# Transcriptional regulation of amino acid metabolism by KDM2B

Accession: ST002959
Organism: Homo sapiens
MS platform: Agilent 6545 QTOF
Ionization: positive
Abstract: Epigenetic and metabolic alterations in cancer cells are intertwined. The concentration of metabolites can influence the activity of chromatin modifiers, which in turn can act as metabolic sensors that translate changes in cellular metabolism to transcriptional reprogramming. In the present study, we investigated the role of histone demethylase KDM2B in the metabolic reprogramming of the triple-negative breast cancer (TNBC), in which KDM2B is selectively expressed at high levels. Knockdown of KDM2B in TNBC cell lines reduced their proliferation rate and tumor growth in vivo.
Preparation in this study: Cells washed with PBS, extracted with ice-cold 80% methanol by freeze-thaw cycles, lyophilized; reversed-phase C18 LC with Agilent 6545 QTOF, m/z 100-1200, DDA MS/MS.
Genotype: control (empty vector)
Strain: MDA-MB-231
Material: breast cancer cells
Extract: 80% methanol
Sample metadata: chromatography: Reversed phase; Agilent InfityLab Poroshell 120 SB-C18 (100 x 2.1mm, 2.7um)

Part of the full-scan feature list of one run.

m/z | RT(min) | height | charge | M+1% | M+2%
107.086 | 9.16 | 7.3e5 | 1 | 11 | -
464.372 | 9.16 | 4.6e5 | - | - | -
261.100 | 9.16 | 4.4e5 | - | - | -
248.202 | 9.16 | 3.0e5 | - | - | -
722.838 | 9.16 | 2.8e5 | 2 | 77 | -
714.324 | 9.16 | 2.8e5 | 2 | 83 | -
292.209 | 9.16 | 2.6e5 | - | - | -
381.111 | 9.16 | 1.7e5 | - | - | -
528.734 | 9.16 | 1.7e5 | - | - | -
247.046 | 9.16 | 1.7e5 | - | - | -
153.091 | 9.16 | 1.6e5 | - | - | -
276.065 | 9.17 | 1.1e6 | - | - | -
189.129 | 9.17 | 1.1e6 | - | - | -
81.070 | 9.17 | 6.2e5 | - | - | -
277.197 | 9.17 | 6.0e5 | - | - | -
229.074 | 9.17 | 3.6e5 | - | - | -
94.042 | 9.17 | 3.5e5 | - | - | -
188.133 | 9.17 | 2.3e5 | - | - | -
388.232 | 9.17 | 1.6e5 | - | - | -
692.984 | 9.17 | 1.6e5 | 3 | 122 | -
139.075 | 9.17 | 1.5e5 | - | - | -
91.055 | 9.18 | 3.2e5 | - | - | -
572.656 | 9.18 | 2.2e5 | - | - | -
360.237 | 9.18 | 1.8e5 | 1 | 26 | -
215.070 | 9.19 | 7.1e5 | 1 | 15 | -
288.195 | 9.19 | 2.5e5 | - | - | -
344.206 | 9.19 | 1.9e5 | - | - | -
250.128 | 9.19 | 1.7e5 | - | - | -
166.985 | 9.20 | 2.7e5 | - | - | -
515.169 | 9.20 | 2.6e5 | 1 | 27 | -
236.148 | 9.20 | 2.3e5 | - | - | -
257.185 | 9.20 | 1.5e5 | - | - | -
209.201 | 9.21 | 2.1e5 | - | - | -
155.117 | 9.23 | 2.9e5 | - | - | -
290.195 | 9.23 | 2.4e5 | - | - | -
303.227 | 9.24 | 2.9e5 | - | - | -
575.292 | 9.24 | 2.6e5 | 2 | 68 | -
344.254 | 9.25 | 4.6e5 | 1 | 19 | -
453.342 | 9.25 | 2.5e5 | 1 | 23 | -
288.180 | 9.25 | 2.4e5 | - | - | -
153.127 | 9.25 | 1.7e5 | - | - | -
169.085 | 9.26 | 2.4e5 | - | - | -
322.100 | 9.26 | 1.7e5 | - | - | -
218.174 | 9.26 | 1.5e5 | - | - | -
702.622 | 9.27 | 1.5e6 | 2 | 48 | -
608.385 | 9.27 | 1.2e6 | 1 | 28 | 6
313.209 | 9.27 | 8.3e5 | 2 | 31 | -
761.193 | 9.27 | 4.1e5 | 1 | 37 | 19
381.602 | 9.27 | 3.3e5 | - | - | -
536.294 | 9.27 | 3.3e5 | 2 | 60 | -
562.299 | 9.29 | 9.7e5 | - | - | -
720.373 | 9.29 | 9.3e5 | 3 | 111 | -
702.370 | 9.29 | 8.3e5 | 2 | 138 | -
562.096 | 9.29 | 6.6e5 | 1 | 17 | -
562.700 | 9.29 | 4.1e5 | - | - | -
936.156 | 9.29 | 3.9e5 | 3 | 139 | -
562.900 | 9.29 | 2.4e5 | - | - | -
468.583 | 9.29 | 1.6e5 | 3 | 89 | -
562.498 | 9.30 | 7.9e5 | - | - | -
745.712 | 9.30 | 6.6e5 | 3 | 113 | -
222.206 | 9.30 | 4.6e5 | - | - | -
686.883 | 9.30 | 1.6e5 | 2 | 77 | -
103.075 | 9.31 | 1.0e6 | - | - | -
262.201 | 9.31 | 3.2e5 | 1 | 14 | -
582.653 | 9.31 | 2.2e5 | 3 | 88 | -
642.189 | 9.33 | 1.2e6 | 1 | 29 | 10
781.444 | 9.33 | 1.8e5 | 1 | 36 | -
809.080 | 9.35 | 6.9e5 | 3 | 125 | -
814.410 | 9.35 | 2.6e5 | 3 | 150 | -
229.191 | 9.35 | 2.3e5 | - | - | -
182.023 | 9.36 | 4.0e5 | - | - | -
515.168 | 9.36 | 2.8e5 | 1 | 25 | -
499.731 | 9.36 | 1.9e5 | 2 | 33 | -
262.164 | 9.37 | 2.8e5 | - | - | -
172.976 | 9.38 | 6.7e5 | - | - | -
355.219 | 9.38 | 2.5e5 | 2 | 43 | -
197.117 | 9.38 | 1.5e5 | - | - | -
299.148 | 9.39 | 7.1e5 | - | - | -
316.175 | 9.39 | 5.4e5 | 1 | 17 | -
321.597 | 9.39 | 5.2e5 | - | - | -
344.206 | 9.39 | 4.2e5 | 1 | 16 | -
370.201 | 9.39 | 1.7e5 | 1 | 30 | -
758.920 | 9.40 | 1.9e5 | - | - | -
228.159 | 9.43 | 4.2e5 | - | - | -
273.216 | 9.43 | 2.0e5 | - | - | -
167.107 | 9.43 | 1.9e5 | - | - | -
202.143 | 9.45 | 3.7e5 | 1 | 18 | -
247.201 | 9.45 | 3.5e5 | - | - | -
184.133 | 9.45 | 2.6e5 | - | - | -
1122.188 | 9.45 | 1.9e5 | - | - | -
504.913 | 9.45 | 1.8e5 | 3 | 89 | -
288.180 | 9.46 | 2.7e5 | - | - | -
503.268 | 9.46 | 2.3e5 | 3 | 70 | -
632.570 | 9.46 | 1.8e5 | 2 | 49 | -
632.318 | 9.46 | 1.6e5 | 2 | 114 | -
139.112 | 9.47 | 1.8e5 | - | - | -
280.175 | 9.49 | 4.7e5 | - | - | -
245.138 | 9.49 | 4.2e5 | - | - | -
182.985 | 9.49 | 2.5e5 | - | - | -
153.091 | 9.49 | 2.1e5 | - | - | -
